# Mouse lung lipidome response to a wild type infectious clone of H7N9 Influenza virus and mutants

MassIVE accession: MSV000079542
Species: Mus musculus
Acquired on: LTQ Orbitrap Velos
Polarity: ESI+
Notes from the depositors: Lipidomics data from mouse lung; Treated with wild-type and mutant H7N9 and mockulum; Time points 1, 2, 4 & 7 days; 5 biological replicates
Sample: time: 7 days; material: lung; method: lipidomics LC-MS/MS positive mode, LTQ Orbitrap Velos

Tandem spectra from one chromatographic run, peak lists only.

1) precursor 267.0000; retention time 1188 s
123.128   949
155.129   1232
169.128   2428
207.209   1116
209.165   1655
211.144   2465
221.152   1191
231.138   2390
239.247   1265
249.212   10000

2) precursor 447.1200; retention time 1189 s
149.045   2676
151.042   947
326.983   630
341.022   615
342.017   892
343.016   6655
359.027   1533
360.027   1267
361.026   10000
431.088   1048

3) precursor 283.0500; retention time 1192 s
223.024   1097
225.279   700
237.244   712
241.237   912
242.071   739
247.275   2449
264.237   1143
265.227   10000
266.191   883
266.986   2162

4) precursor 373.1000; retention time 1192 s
196.040   246
268.995   667
283.047   247
283.263   10000
284.266   2571
285.010   1023
286.010   896
287.007   4680
301.057   248
357.068   3254

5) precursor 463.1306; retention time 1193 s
161.036   746
163.052   1788
177.067   825
179.047   974
181.062   334
193.062   4185
197.057   522
211.073   640
257.034   10000
431.172   649

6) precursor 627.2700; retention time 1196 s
269.144   1047
341.306   10000
409.023   648
465.229   6001
523.027   712
563.658   417
569.338   498
582.626   360
609.413   1146
610.305   559

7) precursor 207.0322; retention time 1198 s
125.071   10000
133.101   219
137.097   229
147.116   312
148.030   387
163.054   493
164.930   568
165.033   224
189.163   290
207.032   2284

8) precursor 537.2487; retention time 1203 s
149.045   8047
173.081   1725
281.051   7437
282.052   7124
299.062   8960
300.062   10000
345.976   2710
360.029   1821
415.036   1875
416.037   7256

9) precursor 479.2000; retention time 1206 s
117.010   10000
127.015   9160
147.020   6221
165.031   1656
179.047   4895
209.057   2859
243.018   2600
273.029   8276
353.188   1658
479.194   1575

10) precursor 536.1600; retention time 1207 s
149.045   4783
173.081   2798
184.073   1345
221.084   1064
281.051   8174
299.062   10000
341.018   1077
344.976   1317
359.028   1543
415.036   6011

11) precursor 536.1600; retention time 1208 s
184.007   319
280.995   2661
364.224   2157
491.358   214
503.078   4053
518.481   1421
519.158   10000
519.954   288

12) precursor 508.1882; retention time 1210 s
148.992   869
167.047   663
223.060   1274
297.068   1388
367.296   569
371.118   3386
421.355   251
445.129   6714
462.979   10000
490.394   443

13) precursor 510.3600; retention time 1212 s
184.012   2225
373.169   328
447.231   1015
464.194   298
465.264   3005
492.360   10000
493.476   235

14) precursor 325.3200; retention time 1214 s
95.086   3826
97.102   2114
109.101   4459
121.101   2423
123.117   4409
125.096   1931
163.148   2126
184.888   2162
293.179   2530
325.324   10000

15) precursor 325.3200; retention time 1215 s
197.239   607
249.124   541
265.169   2235
267.183   601
279.240   802
280.301   2223
281.050   873
283.966   775
307.340   10000
308.312   984

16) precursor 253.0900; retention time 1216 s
151.163   617
169.078   916
177.092   623
193.132   1076
195.143   1855
197.156   568
211.080   3411
217.257   1835
235.179   10000
236.296   534

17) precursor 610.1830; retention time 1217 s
149.045   1465
221.084   2766
239.095   1129
281.051   1506
285.010   2764
299.062   1726
355.070   10000
400.984   960
415.037   973
418.994   664

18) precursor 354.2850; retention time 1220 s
103.066   10000
175.059   7012
267.007   2450
309.216   616
313.233   254
336.327   1160
337.277   3809

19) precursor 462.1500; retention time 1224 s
100.112   2046
145.999   558
195.003   759
341.019   586
341.301   569
359.027   724
401.244   1072
417.236   575
418.240   7778
419.249   10000

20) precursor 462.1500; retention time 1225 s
257.045   371
377.372   277
399.099   637
401.235   698
406.285   230
417.215   822
418.302   2114
419.228   1620
443.464   247
445.053   10000

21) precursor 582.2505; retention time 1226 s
244.997   537
321.029   1523
377.092   6440
433.154   10000
537.195   203

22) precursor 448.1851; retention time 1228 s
171.141   233
242.937   269
371.049   1056
372.068   10000
393.164   338
403.469   1118
404.119   2507
431.250   555
433.153   210

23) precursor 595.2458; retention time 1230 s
488.032   1973
532.427   2737
535.320   2308
537.323   3042
549.476   2129
559.452   2142
576.420   1755
577.423   10000
578.487   1971
586.518   3284

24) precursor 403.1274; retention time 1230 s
202.216   340
267.265   247
283.263   10000
284.266   2798
297.185   334
333.160   401
343.191   241
344.023   201
367.262   454

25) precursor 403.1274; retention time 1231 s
202.226   594
283.235   10000
284.251   3540
313.284   508
329.203   1606
343.102   709
358.151   1159
367.275   938
385.365   2169
386.228   547

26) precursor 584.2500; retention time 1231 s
147.021   1350
147.117   374
244.997   3232
321.029   4802
377.091   7432
378.095   452
379.097   562
433.154   10000
434.159   499
435.160   1025

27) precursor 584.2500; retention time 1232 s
433.131   10000
434.115   828
435.164   1189
539.215   2086

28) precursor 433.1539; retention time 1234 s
127.152   394
141.116   327
244.963   774
318.958   428
320.944   3816
322.911   2194
377.102   10000
378.131   463
414.802   505
415.476   831

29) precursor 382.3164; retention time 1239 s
103.068   10000
175.013   5908
266.304   247
308.202   296
322.254   489
323.292   231
337.125   2839
337.999   330
364.249   4053
365.279   1157

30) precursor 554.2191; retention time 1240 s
433.300   1505
473.360   1700
491.458   5449
494.217   1759
496.385   1451
508.581   1183
509.397   9453
535.603   1453
536.569   3596
537.412   10000

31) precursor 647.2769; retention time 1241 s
343.238   3469
559.288   1895
584.396   1667
587.218   7241
589.384   3311
600.626   1957
603.450   1862
628.735   2847
629.384   10000
630.429   1796

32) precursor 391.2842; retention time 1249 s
113.056   3347
148.983   10000
166.977   1954
261.041   1998
279.164   8613
331.243   206
373.233   960

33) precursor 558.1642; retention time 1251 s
417.311   1135
455.162   1381
477.338   492
481.043   10000
495.429   1075
498.284   529
513.358   904
515.364   448
540.167   2328
541.397   1572

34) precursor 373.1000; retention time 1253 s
268.996   801
270.975   210
283.263   10000
284.267   2434
285.010   1078
286.010   549
287.007   4622
301.060   304
357.068   3230

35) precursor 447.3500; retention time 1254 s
141.129   6851
289.119   10000
307.152   3503
343.163   640
391.192   1040
405.136   892
411.725   967
429.328   2776
430.311   829
431.104   8501

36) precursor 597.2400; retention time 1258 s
456.431   4142
516.407   2864
521.388   3279
534.471   5950
537.186   7738
539.456   6245
551.438   2762
552.561   7064
579.288   10000
580.389   3766

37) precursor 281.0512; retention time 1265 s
104.982   906
151.039   583
165.148   726
221.000   1230
223.177   1050
235.151   1427
245.194   2590
246.292   896
263.275   10000
264.245   3140

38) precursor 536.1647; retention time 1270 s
104.107   2443
149.045   5693
167.055   1208
184.073   5073
221.084   1262
281.051   7930
299.062   10000
344.976   2196
359.029   1483
415.037   4443

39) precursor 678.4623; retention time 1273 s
183.999   1316
493.369   1316
524.453   1345
620.402   10000
621.069   811
622.368   845
633.467   4543
642.555   842
660.473   3159
661.455   4182

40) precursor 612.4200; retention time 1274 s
355.062   5542
356.047   3911
357.047   10000
358.015   1044
371.140   852
549.480   1492
554.367   726
567.442   5605
594.449   1447
595.409   1289

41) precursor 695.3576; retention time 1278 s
270.254   1544
357.694   1299
510.588   1478
552.562   1949
597.454   2084
610.427   1995
637.474   2715
677.390   10000
678.154   2347
686.342   1766

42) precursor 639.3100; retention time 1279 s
526.257   323
527.234   246
581.379   1077
582.362   9385
583.249   10000
584.033   517

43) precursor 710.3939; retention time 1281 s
492.234   3700
525.508   4080
623.400   2452
629.471   4300
637.374   4521
647.498   6236
650.389   3796
665.569   3418
692.196   10000
693.450   4023

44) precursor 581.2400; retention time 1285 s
147.117   1617
239.047   1580
337.025   7456
393.087   7876
394.091   988
469.118   4268
470.122   776
525.181   10000
526.185   2260
581.244   7046

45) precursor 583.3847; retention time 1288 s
219.174   10000
337.023   733
338.027   825
339.029   826
393.086   556
394.090   1191
395.091   1285
471.123   961
526.184   990
527.185   5332

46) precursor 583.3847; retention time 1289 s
219.102   10000
510.365   238
526.202   1552
527.168   6401

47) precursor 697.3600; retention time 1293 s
512.346   995
599.612   1510
621.253   586
634.452   529
637.339   10000
638.272   944
639.464   889
653.522   610
659.349   623
679.591   2192

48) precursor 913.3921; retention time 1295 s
653.599   3725
659.538   4878
660.406   3825
728.720   4220
826.054   5265
853.305   6121
855.493   4060
856.701   3328
859.550   3291
895.483   10000

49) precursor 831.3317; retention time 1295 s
116.968   3589
163.132   657
184.073   5889
185.078   557
195.036   10000
207.996   780
563.850   508
594.406   544
656.318   496
799.404   558

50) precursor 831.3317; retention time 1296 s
194.919   10000
645.648   690
646.575   1636
659.403   306
743.538   508
771.850   323
785.628   562
795.670   430
812.486   488
813.654   1570

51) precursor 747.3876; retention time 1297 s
463.265   6025
604.623   2606
606.763   3490
649.622   5338
687.472   3228
688.467   2837
689.567   3381
712.549   3487
729.455   10000
730.264   2711

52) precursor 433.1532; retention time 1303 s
215.152   782
223.091   504
244.937   470
271.156   1237
279.062   2393
320.985   3479
322.900   1410
335.158   10000
377.069   7959
415.310   681

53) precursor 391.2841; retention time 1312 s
113.072   3318
148.960   9531
166.978   1797
251.008   2235
261.024   2600
279.154   10000
373.328   789

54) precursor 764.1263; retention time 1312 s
141.945   438
184.073   10000
185.077   1321
269.313   522
296.295   538
325.876   539
362.313   450
438.879   513
629.665   514
665.384   424

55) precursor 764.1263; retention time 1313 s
184.013   2391
578.496   1678
579.534   10000
623.368   1677
643.435   1193
701.372   1194
703.625   850
719.640   873
746.034   3577
746.660   2480

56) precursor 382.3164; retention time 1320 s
103.047   10000
166.074   320
175.033   6123
290.239   1052
322.245   341
337.260   3723
338.680   450
347.230   375
364.337   3945
365.337   1033

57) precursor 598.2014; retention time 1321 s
413.372   1454
449.143   1725
493.337   1202
503.112   1937
521.200   1530
535.175   10000
542.240   2212
553.256   3992
580.280   4160
581.326   2698

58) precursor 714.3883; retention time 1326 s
181.026   419
245.093   259
283.109   464
283.263   468
313.120   1179
339.172   222
369.183   5659
557.206   3181
613.269   10000
669.332   9600

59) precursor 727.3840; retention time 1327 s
184.074   1295
219.173   1698
369.183   4812
404.694   662
531.911   770
554.758   814
557.208   2242
613.267   9189
669.330   10000
701.407   707

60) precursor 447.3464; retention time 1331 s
85.085   1553
99.086   1411
141.021   7993
148.969   730
289.106   10000
307.144   3416
342.090   2234
389.230   707
429.355   2505
431.017   8784
